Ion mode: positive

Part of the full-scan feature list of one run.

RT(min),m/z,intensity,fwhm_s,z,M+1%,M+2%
6.45,282.652,8.3e3,4,-,-,-
6.45,533.843,7.3e3,3,-,-,-
6.45,802.004,6.3e3,2,2,91,-
6.45,552.318,5.4e3,3,2,62,-
6.45,373.871,5.1e3,3,3,68,-
6.45,419.252,4.9e3,7,-,-,-
6.46,239.636,2.1e4,6,-,-,-
6.46,435.217,1.1e4,2,-,-,-
6.46,422.301,1.1e4,3,1,19,-
6.46,273.667,1.0e4,3,-,-,-
6.46,518.774,8.8e3,3,-,-,-
6.46,470.289,8.2e3,1,2,68,-
6.46,497.752,5.9e3,2,-,-,-
6.46,939.567,5.5e3,2,1,61,-
6.46,510.787,5.0e3,3,-,-,-
6.46,290.639,4.8e3,5,-,-,-
6.46,955.548,4.0e4,4,1,46,-
6.46,917.597,1.2e4,3,1,46,-
6.46,526.887,1.0e4,3,-,-,-
6.46,257.598,8.5e3,3,-,-,-
6.46,759.967,6.6e3,3,-,-,-
6.46,715.891,6.1e3,2,-,-,-
6.46,770.962,5.3e3,3,2,89,-
6.46,998.089,5.0e3,3,-,-,-
6.47,491.310,3.2e4,2,2,65,-
6.47,508.286,1.3e4,3,2,46,-
6.47,956.063,9.7e3,3,1,32,-
6.47,728.931,8.5e3,3,2,89,-
6.47,507.283,8.1e3,5,-,-,-
6.47,509.287,7.1e3,3,2,35,-
6.47,625.456,3.0e4,3,1,27,-
6.47,524.157,2.5e4,2,-,-,-
6.47,736.918,1.9e4,3,2,84,-
6.47,477.779,1.2e4,3,-,-,-
6.47,981.612,8.7e3,3,1,60,-
6.47,496.215,5.4e3,4,-,-,-
6.48,521.332,3.0e4,3,2,47,-
6.48,184.072,2.3e4,5,-,-,-
6.48,395.256,2.2e4,4,-,-,-
6.48,230.638,1.7e4,5,2,39,-
6.48,709.956,9.0e3,3,2,81,-
6.48,399.225,7.1e3,3,-,-,-
6.48,854.508,5.1e3,3,1,52,-
6.48,440.996,4.1e4,2,-,-,-
6.48,441.193,3.1e4,3,-,-,-
6.48,460.500,3.0e4,3,-,-,-
6.48,474.230,2.8e4,5,-,-,-
6.48,897.558,2.7e4,3,1,52,24
6.48,870.491,2.5e4,4,1,42,13
6.48,449.783,2.3e4,4,1,15,-
6.48,660.531,2.1e4,3,1,38,10
6.48,694.890,2.1e4,4,2,71,-
6.48,442.536,1.9e4,2,-,-,-
6.48,251.149,1.7e4,3,-,-,-
6.48,476.747,1.7e4,4,-,-,-
6.48,443.569,1.5e4,1,-,-,-
6.48,494.218,1.4e4,4,-,-,-
6.48,852.480,1.4e4,4,1,43,-
6.48,440.042,1.1e4,2,-,-,-
6.48,931.500,1.1e4,4,1,62,60
6.48,914.033,1.1e4,2,1,25,-
6.48,894.559,1.0e4,3,2,98,-
6.48,675.914,9.4e3,3,2,72,-
6.48,919.552,9.3e3,3,1,43,-
6.48,585.459,7.6e3,4,1,33,-
6.48,415.193,7.4e3,4,-,-,-
6.48,98.983,7.0e3,1,-,-,-
6.48,457.491,6.5e3,3,-,-,-
6.48,259.140,5.4e3,3,-,-,-
6.48,905.554,5.4e3,2,2,119,-
6.48,155.010,5.2e3,4,-,-,-
6.48,433.414,5.1e3,3,-,-,-
6.48,437.195,4.4e3,26,-,-,-
6.49,961.698,2.4e4,2,1,49,76
6.49,251.152,1.7e4,5,-,-,-
6.49,957.589,1.3e4,3,1,54,-
6.49,697.950,1.2e4,3,2,67,-
6.49,159.947,5.4e3,7,-,-,-
6.49,471.314,1.5e4,2,2,50,-
6.49,583.443,6.6e3,3,1,34,-
6.49,468.760,6.1e3,4,-,-,-
6.49,345.167,5.3e3,5,2,39,-
6.49,696.930,4.5e3,3,2,87,-
6.50,480.853,4.0e4,2,1,46,-
6.50,566.314,1.2e4,5,1,25,-
6.50,959.682,1.2e4,2,1,49,-
6.50,470.306,1.1e4,4,2,76,-
6.50,451.213,1.0e4,5,-,-,-
6.50,716.917,7.5e3,4,2,67,-
6.50,716.414,5.1e3,2,-,-,-
6.50,530.322,5.0e3,3,-,-,-
6.50,520.319,3.2e4,4,2,33,-
6.50,506.275,1.5e4,7,-,-,-
6.50,247.630,1.2e4,6,-,-,-
6.50,498.275,8.7e3,3,2,50,-
6.50,445.269,7.7e3,5,-,-,-
6.50,481.966,7.5e3,2,-,-,-
6.51,332.335,1.6e4,1,-,-,-
6.51,321.210,1.4e4,2,-,-,-
6.52,564.298,1.9e4,3,1,24,-
